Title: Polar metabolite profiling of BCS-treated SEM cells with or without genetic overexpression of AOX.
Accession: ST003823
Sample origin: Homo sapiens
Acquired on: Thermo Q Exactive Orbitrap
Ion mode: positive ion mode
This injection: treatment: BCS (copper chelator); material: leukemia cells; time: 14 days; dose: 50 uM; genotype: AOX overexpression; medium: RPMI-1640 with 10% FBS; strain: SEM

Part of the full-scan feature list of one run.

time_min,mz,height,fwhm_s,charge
10.13,116.070,6.2e5,6,-
10.13,489.113,6.1e5,10,1
10.13,414.004,5.7e5,6,-
10.13,170.057,5.1e5,7,-
10.16,296.063,2.4e6,11,1
10.16,210.060,1.7e6,14,1
10.16,245.112,6.2e5,14,1
10.18,233.026,8.0e5,14,-
10.21,608.087,2.1e6,12,1
10.21,74.096,2.1e6,401,-
10.21,204.086,1.5e6,11,1
10.21,630.065,6.1e5,12,1
10.21,138.055,6.0e5,12,1
10.36,165.087,2.5e6,12,-
10.36,231.097,9.8e5,9,1
10.36,249.045,5.5e5,12,-
10.51,118.086,1.8e6,466,-
10.54,146.165,5.1e5,18,1
10.62,263.123,3.2e6,9,1
10.62,165.087,1.7e6,18,-
10.67,203.052,3.3e6,9,1
10.67,244.078,8.6e5,9,1
10.69,223.074,8.9e5,12,-
10.95,231.010,1.5e6,11,1
11.05,737.989,6.4e5,15,1
11.07,405.007,1.2e6,12,1
11.07,584.086,6.7e5,12,1
11.07,422.034,5.2e5,14,1
11.10,508.001,8.9e6,14,1
11.10,529.970,2.8e6,15,1
11.10,570.995,1.3e6,15,1
11.15,291.129,8.8e5,12,1
11.18,136.061,1.4e6,54,1
11.41,305.096,2.1e6,11,1
11.41,327.078,1.6e6,9,1
11.41,148.060,7.3e5,11,1
11.41,350.154,6.5e5,11,1
11.41,130.050,6.0e5,11,-
11.41,277.102,6.0e5,11,1
11.59,242.641,6.2e5,15,2
12.07,484.974,1.3e6,15,1
12.07,502.001,9.2e5,15,1
12.10,506.943,6.1e5,17,1
12.38,483.989,6.9e5,17,1
12.38,243.964,5.6e5,23,1
12.51,133.097,1.7e6,9,1
12.53,116.070,9.8e5,17,1
13.00,523.997,5.9e5,19,1
13.64,137.103,1.7e6,15,-
13.64,130.086,8.7e5,17,1
13.64,147.112,8.1e5,15,1
13.67,322.075,6.0e6,11,1
13.67,344.057,3.8e6,11,1
13.67,155.127,3.5e6,12,-
13.67,360.031,6.0e5,9,1
13.67,367.132,5.7e5,9,1
13.67,304.065,5.6e5,11,1
14.00,146.165,9.1e5,120,-
14.13,175.119,3.3e7,20,1
14.13,185.127,1.4e7,20,-
14.13,184.124,6.7e5,18,-
15.77,146.165,1.0e6,134,-
17.82,135.101,5.5e5,758,-
17.89,380.898,1.9e6,26,-
17.89,381.876,1.1e6,23,-
17.89,581.835,7.1e5,22,-
17.89,643.833,6.3e5,22,-
17.89,561.825,6.3e5,21,-
17.92,614.805,4.3e6,21,-
17.92,698.759,1.8e6,22,1
17.92,716.823,1.7e6,22,1
17.92,738.806,1.7e6,23,-
17.92,341.883,1.5e6,23,-
17.92,727.815,7.4e5,18,-
17.92,968.768,7.4e5,23,1
17.92,678.761,6.8e5,19,1
17.92,234.905,6.5e5,26,-
17.92,466.839,6.1e5,18,-
17.92,612.832,5.9e5,21,-
17.92,550.838,5.7e5,21,-
17.94,552.810,1.2e7,22,1
17.94,658.770,5.5e6,21,1
17.94,592.800,4.7e6,21,1
17.94,420.865,2.9e6,23,1
17.94,782.767,2.2e6,21,-
17.94,128.948,1.9e6,23,-
17.94,804.752,1.8e6,19,-
17.94,128.957,1.5e6,22,-
17.94,826.733,1.5e6,21,-
17.94,358.891,1.3e6,23,-
17.94,844.765,1.0e6,21,1
17.94,541.819,9.5e5,21,-
17.94,950.730,9.3e5,19,1
17.94,711.749,8.3e5,19,-
17.94,875.767,8.2e5,16,-
17.94,623.823,7.9e5,19,-
17.94,707.804,7.8e5,18,-
17.94,932.699,6.9e5,23,-
17.94,802.777,6.8e5,19,-
17.94,811.796,6.7e5,12,-
17.94,656.797,6.3e5,19,-
17.94,274.894,6.1e5,23,-
17.94,771.776,5.9e5,21,-
17.94,848.710,5.8e5,23,-
17.94,539.846,5.4e5,22,-
17.94,358.917,5.4e5,23,-
17.94,694.840,5.3e5,25,-
17.94,740.780,5.1e5,18,-
17.96,318.898,1.2e7,26,1
17.96,424.862,1.0e7,23,1
17.96,402.880,9.5e6,25,-
17.96,508.845,5.2e6,23,-
17.96,592.826,4.3e6,23,1
17.96,570.843,4.1e6,23,1
17.96,676.803,3.5e6,21,1
17.96,654.825,3.4e6,22,1
17.96,252.928,2.7e6,26,1
17.96,720.769,2.6e6,21,-
17.96,632.842,2.2e6,23,1
17.96,526.882,2.1e6,23,1
17.96,548.865,2.0e6,25,1
17.96,822.788,1.8e6,18,1
17.96,928.753,1.5e6,18,1
17.96,742.752,1.4e6,21,1
17.96,760.784,1.3e6,22,-
17.96,800.804,1.0e6,16,-
17.96,990.751,9.9e5,19,1
17.96,884.786,8.4e5,22,-
17.96,634.814,8.4e5,18,-
17.96,718.796,8.2e5,19,-
17.96,833.780,7.5e5,16,-
17.96,864.776,7.4e5,18,-
17.96,917.761,6.9e5,18,-
17.96,870.693,6.7e5,19,-
17.96,610.859,6.1e5,21,-
17.96,939.744,5.9e5,19,-
17.96,645.806,5.7e5,23,-
17.96,519.838,5.3e5,23,-
17.96,813.769,5.3e5,21,-
17.96,234.907,5.1e5,22,-
17.99,128.953,2.5e8,29,1
17.99,274.910,7.7e7,25,1
17.99,168.946,2.8e7,29,1
17.99,486.837,1.3e7,23,1
17.99,296.917,5.4e6,28,-
17.99,314.901,5.2e6,25,-
17.99,636.787,4.7e6,21,1
17.99,486.863,4.3e6,23,1
17.99,464.880,3.9e6,23,1
17.99,698.785,3.3e6,21,1
17.99,354.893,2.2e6,23,1
17.99,906.769,1.8e6,21,1
17.99,212.935,1.3e6,26,-
17.99,665.816,1.0e6,18,-
17.99,625.781,9.3e5,16,-
17.99,685.821,8.1e5,15,-
17.99,749.792,7.7e5,19,1
17.99,696.813,7.6e5,19,-
17.99,382.877,6.4e5,22,-
17.99,729.788,6.2e5,19,-
17.99,897.750,6.0e5,15,-
17.99,769.803,5.4e5,22,-
18.01,234.917,8.6e7,28,1
18.01,340.880,4.4e7,25,-
18.01,380.872,2.9e7,23,-
18.01,446.844,2.2e7,23,1
18.01,208.938,7.4e6,26,-
18.01,530.828,5.1e6,23,1
18.01,342.884,8.2e5,25,-
18.01,780.794,7.8e5,19,-
18.01,791.786,7.2e5,19,1
18.01,583.808,5.4e5,15,-
18.04,764.729,2.9e6,21,-
18.04,128.958,1.7e6,28,-
18.04,954.676,1.1e6,19,-
18.04,605.790,1.1e6,21,-
18.04,687.794,7.0e5,18,-
18.04,910.716,6.9e5,18,-
18.04,866.752,6.8e5,18,-
18.04,594.800,6.8e5,16,-
18.04,603.818,6.4e5,21,-
18.04,667.789,5.8e5,21,-
18.04,970.739,5.3e5,13,-
18.06,499.826,5.3e5,21,-
18.09,403.883,5.2e5,28,-
18.21,118.086,1.3e6,10,-
18.36,250.891,2.5e6,14,1
18.36,290.883,1.9e6,11,1
18.36,74.096,1.3e6,106,-
18.36,356.854,1.0e6,9,-
18.36,396.846,6.8e5,11,-
18.38,118.086,1.4e6,22,-
18.38,146.165,1.4e6,118,-
18.38,184.920,1.3e6,12,-
18.41,144.927,1.1e7,9,1
18.46,266.865,1.3e6,12,-
18.46,306.857,7.8e5,9,-
18.49,78.955,1.5e6,15,-
18.49,200.894,8.3e5,14,-
18.54,282.839,1.1e6,11,-
18.56,160.901,9.8e6,15,1
18.56,216.867,6.0e5,19,-
18.59,94.929,3.0e6,9,-
18.62,176.875,7.3e6,19,1
18.62,298.812,8.3e5,23,-
18.67,114.091,7.2e5,100,-
18.77,144.927,3.8e6,6,-
18.77,128.953,3.0e6,6,-
18.77,184.920,6.0e5,9,-
19.14,144.927,9.9e5,14,-
19.63,128.953,1.1e6,59,-
19.81,118.086,1.4e6,80,-
19.89,212.095,1.4e6,107,1
